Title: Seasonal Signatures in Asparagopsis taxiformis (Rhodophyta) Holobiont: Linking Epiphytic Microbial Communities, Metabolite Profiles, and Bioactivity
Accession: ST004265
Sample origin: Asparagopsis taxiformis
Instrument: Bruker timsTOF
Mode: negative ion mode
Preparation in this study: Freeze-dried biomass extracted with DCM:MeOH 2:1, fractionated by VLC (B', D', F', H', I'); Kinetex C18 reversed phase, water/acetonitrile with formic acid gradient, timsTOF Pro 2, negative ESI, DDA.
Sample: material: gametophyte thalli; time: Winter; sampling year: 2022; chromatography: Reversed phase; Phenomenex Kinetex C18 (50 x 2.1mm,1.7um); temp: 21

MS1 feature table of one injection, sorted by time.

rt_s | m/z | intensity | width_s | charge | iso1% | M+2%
399 | 658.661 | 1.7e3 | 19 | - | - | -
399 | 824.396 | 1.7e3 | 5 | - | - | -
399 | 560.521 | 1.6e3 | 9 | - | - | -
399 | 498.672 | 1.6e3 | 25 | - | - | -
399 | 294.844 | 1.6e3 | 7 | - | - | -
401 | 297.153 | 2.0e3 | 7 | - | - | -
401 | 486.588 | 1.8e3 | 10 | - | - | -
401 | 255.233 | 1.3e3 | 15 | - | - | -
402 | 812.466 | 3.1e3 | 9 | - | - | -
402 | 814.465 | 3.1e3 | 7 | - | - | -
402 | 688.514 | 2.7e3 | 10 | - | - | -
402 | 350.753 | 2.2e3 | 10 | - | - | -
402 | 816.461 | 2.0e3 | 11 | - | - | -
402 | 810.468 | 1.7e3 | 6 | - | - | -
402 | 535.904 | 1.7e3 | 5 | - | - | -
402 | 564.516 | 1.6e3 | 7 | - | - | -
403 | 618.590 | 5.5e3 | 7 | - | - | -
403 | 620.589 | 5.4e3 | 7 | - | - | -
403 | 766.441 | 3.6e3 | 6 | - | - | -
403 | 762.441 | 2.6e3 | 6 | - | - | -
403 | 348.755 | 2.5e3 | 10 | - | - | -
403 | 768.440 | 2.5e3 | 9 | - | - | -
403 | 622.588 | 2.5e3 | 6 | - | - | -
403 | 616.593 | 2.4e3 | 6 | - | - | -
403 | 413.753 | 1.5e3 | 24 | - | - | -
403 | 718.523 | 1.2e3 | 16 | - | - | -
404 | 541.706 | 3.9e3 | 6 | - | - | -
404 | 543.704 | 3.0e3 | 5 | - | - | -
404 | 380.863 | 2.5e3 | 5 | - | - | -
404 | 539.708 | 2.4e3 | 5 | - | - | -
404 | 556.729 | 2.0e3 | 6 | - | - | -
404 | 374.027 | 1.7e3 | 5 | - | - | -
404 | 420.849 | 1.6e3 | 17 | - | - | -
405 | 340.922 | 4.1e3 | 8 | - | - | -
405 | 356.918 | 3.4e3 | 16 | - | - | -
405 | 586.934 | 2.2e3 | 5 | - | - | -
405 | 354.919 | 1.8e3 | 14 | - | - | -
405 | 358.915 | 1.8e3 | 11 | - | - | -
405 | 342.920 | 1.7e3 | 5 | - | - | -
405 | 338.924 | 1.6e3 | 5 | - | - | -
407 | 458.811 | 2.5e3 | 8 | - | - | -
407 | 162.960 | 2.4e3 | 139 | - | - | -
407 | 490.678 | 1.7e3 | 37 | - | - | -
407 | 422.847 | 1.6e3 | 15 | - | - | -
407 | 328.882 | 1.6e3 | 14 | - | - | -
407 | 440.861 | 1.5e3 | 21 | - | - | -
407 | 522.669 | 1.4e3 | 7 | - | - | -
408 | 482.787 | 3.1e3 | 13 | - | - | -
408 | 456.812 | 3.0e3 | 13 | - | - | -
408 | 480.790 | 2.9e3 | 12 | - | - | -
408 | 204.914 | 2.5e3 | 75 | - | - | -
408 | 528.581 | 2.5e3 | 16 | - | - | -
408 | 526.584 | 2.3e3 | 12 | - | - | -
408 | 184.928 | 2.2e3 | 21 | - | - | -
408 | 182.930 | 1.9e3 | 33 | - | - | -
408 | 530.579 | 1.9e3 | 12 | - | - | -
408 | 562.758 | 1.4e3 | 8 | - | - | -
408 | 268.827 | 1.4e3 | 7 | - | - | -
410 | 374.734 | 5.4e3 | 8 | - | - | -
410 | 284.960 | 5.2e3 | 9 | - | - | -
410 | 652.651 | 5.2e3 | 11 | - | - | -
410 | 380.728 | 5.1e3 | 8 | - | - | -
410 | 394.742 | 5.1e3 | 8 | - | - | -
410 | 396.740 | 4.7e3 | 8 | - | - | -
410 | 384.758 | 4.7e3 | 12 | - | - | -
410 | 566.710 | 4.6e3 | 9 | - | - | -
410 | 602.666 | 4.2e3 | 9 | - | - | -
410 | 382.760 | 4.0e3 | 22 | - | - | -
410 | 572.741 | 3.8e3 | 13 | - | - | -
410 | 462.823 | 3.6e3 | 8 | - | - | -
410 | 464.822 | 3.1e3 | 8 | - | - | -
410 | 558.719 | 2.6e3 | 9 | - | - | -
410 | 286.976 | 2.5e3 | 7 | - | - | -
410 | 586.758 | 2.5e3 | 7 | - | - | -
410 | 512.721 | 2.3e3 | 14 | - | - | -
410 | 722.506 | 2.1e3 | 17 | - | - | -
410 | 528.680 | 2.0e3 | 9 | - | - | -
410 | 514.723 | 1.9e3 | 9 | - | - | -
410 | 320.740 | 1.8e3 | 46 | - | - | -
410 | 284.823 | 1.5e3 | 8 | - | - | -
410 | 692.529 | 1.5e3 | 8 | - | - | -
410 | 386.756 | 1.5e3 | 9 | - | - | -
410 | 532.677 | 1.5e3 | 15 | - | - | -
412 | 570.745 | 3.9e3 | 11 | - | - | -
412 | 640.576 | 3.7e3 | 7 | - | - | -
412 | 642.575 | 3.5e3 | 6 | - | - | -
412 | 442.814 | 3.4e3 | 11 | - | - | -
412 | 448.808 | 3.0e3 | 9 | - | - | -
412 | 568.747 | 2.7e3 | 10 | - | - | -
412 | 294.844 | 2.2e3 | 7 | - | - | -
412 | 484.786 | 2.0e3 | 10 | - | - | -
412 | 566.749 | 1.7e3 | 13 | - | - | -
412 | 350.871 | 1.4e3 | 41 | - | - | -
413 | 594.965 | 5.1e3 | 6 | - | - | -
413 | 406.833 | 3.6e3 | 15 | - | - | -
413 | 408.831 | 3.3e3 | 15 | - | - | -
413 | 359.186 | 3.1e3 | 7 | - | - | -
413 | 578.732 | 2.0e3 | 14 | - | - | -
413 | 262.839 | 1.3e3 | 8 | - | - | -
415 | 284.841 | 5.6e3 | 7 | - | - | -
